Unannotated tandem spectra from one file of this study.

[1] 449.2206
93.0698 (I=32)
95.0856 (I=57)
107.0852 (I=83)
121.1005 (I=83)
123.1185 (I=12)
149.1001 (I=24)
163.0338 (I=1000)
163.1106 (I=53)
167.1073 (I=33)
181.1236 (I=122)
189.0547 (I=352)
201.1638 (I=24)
219.1753 (I=71)
237.1834 (I=184)
339.1659 (I=24)
363.1784 (I=25)
381.2050 (I=58)
399.2206 (I=75)
